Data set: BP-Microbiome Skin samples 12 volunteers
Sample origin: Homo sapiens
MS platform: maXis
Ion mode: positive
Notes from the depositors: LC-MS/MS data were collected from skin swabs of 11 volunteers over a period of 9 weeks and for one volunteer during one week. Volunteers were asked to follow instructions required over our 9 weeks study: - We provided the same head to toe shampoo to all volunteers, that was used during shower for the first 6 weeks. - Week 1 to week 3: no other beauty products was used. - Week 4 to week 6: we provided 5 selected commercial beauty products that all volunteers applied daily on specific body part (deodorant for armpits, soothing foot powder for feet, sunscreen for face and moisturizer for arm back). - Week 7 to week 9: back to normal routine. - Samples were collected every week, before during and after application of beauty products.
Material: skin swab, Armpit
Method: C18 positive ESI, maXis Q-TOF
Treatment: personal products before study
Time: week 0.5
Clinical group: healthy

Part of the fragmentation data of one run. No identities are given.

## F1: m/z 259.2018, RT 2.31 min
156.1390[100]
100.0412[33]
259.2037[29]
146.0463[28]
242.1696[23]
244.1256[22]
132.1015[22]
181.1217[22]
211.9088[16]
137.8474[9]

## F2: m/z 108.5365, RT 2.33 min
98.5111[100]
89.5096[43]
90.5296[43]
97.5138[38]
87.0140[23]
99.6578[13]
95.0137[9]

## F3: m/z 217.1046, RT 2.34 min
217.1048[100]
163.0732[58]
128.9671[53]
199.0976[45]

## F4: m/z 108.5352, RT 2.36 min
98.5114[100]
90.9486[34]
92.0949[25]

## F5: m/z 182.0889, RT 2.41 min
159.9746[100]
113.9606[79]
155.0706[45]
177.9918[45]
141.9599[41]
158.9866[40]
141.9765[39]
106.9407[38]
130.9615[36]
164.0471[28]
139.9830[23]

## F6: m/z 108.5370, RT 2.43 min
98.5113[100]
96.0085[39]
97.5132[29]
99.4099[13]
106.5894[10]

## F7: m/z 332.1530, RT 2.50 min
149.0583[100]
306.9653[41]
316.1408[35]
328.9395[26]
185.1623[24]
274.2121[22]
253.9126[21]
159.1193[19]
319.3300[18]
305.0422[16]
181.0413[14]
150.1808[8]

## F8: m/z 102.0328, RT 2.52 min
99.5302[100]
97.0282[70]
90.5277[42]
88.0228[40]
99.8246[29]

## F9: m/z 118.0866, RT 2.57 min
118.0865[100]
117.0684[22]
117.2879[5]

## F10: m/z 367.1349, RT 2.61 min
195.0634[100]
196.0666[37]
136.0768[27]
320.0160[27]
145.0557[22]
104.0696[21]
197.1360[21]
281.0320[20]
280.1396[17]
273.0940[17]
159.0768[14]
133.0995[10]
365.1347[9]
217.0443[6]
320.1512[6]
327.3802[5]

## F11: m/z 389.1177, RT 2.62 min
217.0436[100]
149.0248[47]
176.0871[45]
361.1154[44]
370.1203[43]
333.1279[42]
218.0486[41]
271.0708[41]
387.0925[37]
157.0448[35]
233.0413[35]
173.0508[34]
255.0956[34]
215.0719[33]
241.1868[32]
321.0553[32]
189.0345[27]
195.0649[27]

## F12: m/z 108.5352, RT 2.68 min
98.5111[100]
87.0067[36]
97.5123[30]
89.5036[27]
96.0124[23]

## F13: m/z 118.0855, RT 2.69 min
118.0862[100]
118.1291[47]
117.9563[37]
117.8570[32]

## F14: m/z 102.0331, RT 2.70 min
97.0300[100]
79.0176[48]
88.0228[45]
100.0333[45]

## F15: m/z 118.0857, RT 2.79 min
118.0857[100]
82.9423[12]

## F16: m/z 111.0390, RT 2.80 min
96.0088[100]
87.0029[98]
99.0143[97]

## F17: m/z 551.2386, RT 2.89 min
551.2426[100]
269.1140[49]
287.1270[45]
279.1309[41]
228.0911[36]
290.0481[30]
252.1168[28]
295.1060[28]
227.0735[28]
292.1320[27]
279.0097[25]
251.0998[25]
380.1931[24]
270.1194[24]
111.0813[23]
293.1339[23]
440.6844[23]
115.9612[22]

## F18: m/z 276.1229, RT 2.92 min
111.0799[100]
210.0810[18]
203.0342[18]
133.0835[16]
252.0947[16]
259.1473[16]
246.1022[16]
270.1226[15]
192.0669[15]
233.1264[14]
97.9938[14]
269.1175[14]
112.0872[13]
192.0862[12]
207.1465[12]
157.0424[11]
217.1557[11]
155.0929[10]

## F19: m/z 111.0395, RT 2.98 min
88.0237[100]
97.0104[86]
99.0144[65]
98.9783[33]

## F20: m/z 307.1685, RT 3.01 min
162.0211[100]
290.1450[95]
307.1729[53]
116.0135[44]
187.1207[43]
220.0685[35]
289.2767[34]
284.8912[33]
291.1542[33]
144.0089[31]
129.1342[27]
164.0164[27]
290.1869[27]
163.0199[25]
257.0458[25]
275.0622[22]
181.0548[18]
179.1180[9]

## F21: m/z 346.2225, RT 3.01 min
346.2218[100]
286.2383[29]
251.1769[27]
174.0146[26]
118.0837[24]
232.1199[23]
238.8247[23]
140.9904[23]
273.1861[23]
287.0696[23]
328.2226[23]
261.3215[22]
187.1452[20]
311.1838[20]
313.0171[20]
167.1089[20]
252.1641[20]
334.8829[20]

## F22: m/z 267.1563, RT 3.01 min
267.1592[100]
202.9817[14]
149.0963[13]
147.9721[12]
194.0529[11]
88.0650[11]
115.0723[10]
219.0582[9]
250.1540[8]
249.1552[8]
109.0644[6]
210.0147[6]
194.2246[2]

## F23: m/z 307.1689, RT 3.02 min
162.0214[100]
290.1386[52]
307.1666[35]
116.0149[20]
291.1420[17]
111.1161[11]
292.1389[11]
187.1149[9]
276.0819[9]
144.0140[9]
109.1122[8]
215.1070[7]
179.0455[7]
220.0862[7]
135.1208[7]
135.0954[6]
305.1674[6]
163.0186[6]

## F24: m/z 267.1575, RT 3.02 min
267.1556[100]
185.0813[31]
212.9229[29]
119.0860[26]
226.9875[25]
221.1788[24]
248.1521[24]
249.1144[24]
250.1163[18]
93.0686[17]
123.8424[15]
250.1383[13]
228.8061[9]
204.0992[9]

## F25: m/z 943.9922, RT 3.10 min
943.9926[100]
177.0886[25]
537.0419[25]
914.1411[24]
510.1018[22]
338.8419[21]
421.0890[20]
794.4665[20]
593.6360[19]
314.9688[19]
688.4426[18]
831.7238[18]
922.2733[18]
484.1261[18]
577.2249[17]
794.2032[17]
304.9073[17]
625.2036[16]

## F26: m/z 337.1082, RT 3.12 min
337.1084[100]
303.3644[24]
318.1308[17]
134.0923[16]
310.0803[16]
252.1390[15]
282.1800[14]
111.0458[13]
228.1152[13]
239.1383[13]
318.8474[11]
319.1812[11]
156.1370[10]
296.9584[9]
190.1323[7]
149.0746[4]

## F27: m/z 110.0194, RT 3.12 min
87.0030[100]
97.0261[95]
110.0195[49]
96.8656[13]
98.8815[12]

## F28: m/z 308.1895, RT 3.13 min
133.1012[100]
201.1338[74]
249.0392[66]
289.0943[65]
290.1431[64]
131.0094[61]
269.9366[59]
101.0599[57]
147.1126[57]
162.0215[55]
206.0951[53]
291.1259[52]
273.1732[44]
290.2209[43]
161.0588[42]
136.0747[41]
169.1635[40]
161.0286[36]

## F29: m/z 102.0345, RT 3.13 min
88.0234[100]
102.0315[47]
79.0141[38]
97.0252[34]
84.9577[31]

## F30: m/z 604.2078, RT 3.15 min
604.2073[100]
335.7093[38]
168.0766[37]
333.2044[35]
441.1462[33]
305.1328[32]
569.0909[30]
203.1234[29]
309.0973[28]
230.9250[27]
538.1017[27]
511.3010[25]
561.2175[25]
130.0486[24]
307.1606[24]
446.1137[22]
331.1054[22]
265.1015[21]
